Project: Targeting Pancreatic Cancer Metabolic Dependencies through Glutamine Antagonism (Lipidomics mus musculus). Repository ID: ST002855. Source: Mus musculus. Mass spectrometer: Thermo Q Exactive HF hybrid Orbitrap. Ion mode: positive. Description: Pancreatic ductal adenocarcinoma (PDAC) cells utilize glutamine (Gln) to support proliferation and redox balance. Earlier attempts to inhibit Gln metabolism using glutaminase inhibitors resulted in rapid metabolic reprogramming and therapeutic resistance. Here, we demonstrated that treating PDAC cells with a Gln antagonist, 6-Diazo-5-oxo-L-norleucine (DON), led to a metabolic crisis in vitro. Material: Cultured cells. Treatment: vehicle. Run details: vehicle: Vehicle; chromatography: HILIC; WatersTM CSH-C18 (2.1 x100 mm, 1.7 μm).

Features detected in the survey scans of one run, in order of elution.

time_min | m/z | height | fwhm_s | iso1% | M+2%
11.57 | 353.2660 | 5.0e4 | 12 | - | -
11.57 | 804.5515 | 3.8e4 | 18 | - | -
11.57 | 423.3806 | 3.6e4 | 8 | 32 | -
11.57 | 729.0215 | 3.2e4 | 7 | - | -
11.57 | 412.2804 | 3.2e4 | 10 | - | -
11.57 | 537.9153 | 3.0e4 | 14 | - | -
11.57 | 790.5746 | 2.8e4 | 16 | - | -
11.57 | 795.6994 | 2.6e4 | 8 | 61 | -
11.57 | 884.6067 | 2.1e4 | 8 | 72 | -
11.57 | 804.5062 | 1.8e4 | 8 | - | -
11.57 | 358.2432 | 1.7e4 | 59 | - | -
11.57 | 829.4715 | 1.6e4 | 8 | - | -
11.57 | 736.5252 | 1.6e4 | 10 | - | -
11.57 | 792.5512 | 1.5e4 | 12 | - | -
11.57 | 615.4111 | 1.4e4 | 9 | - | -
11.57 | 799.9876 | 1.4e4 | 5 | - | -
11.57 | 835.5949 | 1.4e4 | 12 | - | -
11.59 | 810.5230 | 7.8e4 | 8 | 45 | -
11.59 | 854.5670 | 6.5e4 | 15 | 63 | 19
11.59 | 595.9311 | 3.7e4 | 13 | - | -
11.59 | 898.4753 | 1.9e4 | 10 | - | -
11.61 | 619.9186 | 2.5e4 | 17 | - | -
11.63 | 808.5853 | 4.5e4 | 12 | 50 | -
11.63 | 897.5468 | 4.3e4 | 12 | 51 | -
11.63 | 919.5285 | 2.1e4 | 9 | 71 | -
11.63 | 875.5648 | 1.9e4 | 8 | 64 | -
11.65 | 892.5915 | 6.8e4 | 9 | 47 | 14
11.65 | 615.5349 | 3.2e4 | 9 | 47 | -
11.67 | 792.5746 | 6.2e4 | 16 | 47 | -
11.67 | 819.5125 | 2.5e4 | 17 | 43 | -
11.67 | 775.5484 | 1.7e4 | 9 | - | -
11.67 | 752.5230 | 1.4e4 | 8 | - | -
11.70 | 698.5124 | 4.2e4 | 10 | 44 | -
11.70 | 847.5695 | 2.5e4 | 10 | 48 | -
11.70 | 911.5619 | 2.3e4 | 17 | 56 | 20
11.70 | 629.5506 | 1.8e4 | 12 | 56 | -
11.70 | 869.5516 | 1.4e4 | 8 | 50 | -
11.72 | 906.6069 | 3.6e4 | 9 | - | -
11.72 | 648.4969 | 1.6e4 | 19 | 37 | -
11.76 | 760.6290 | 1.2e5 | 8 | 44 | 9
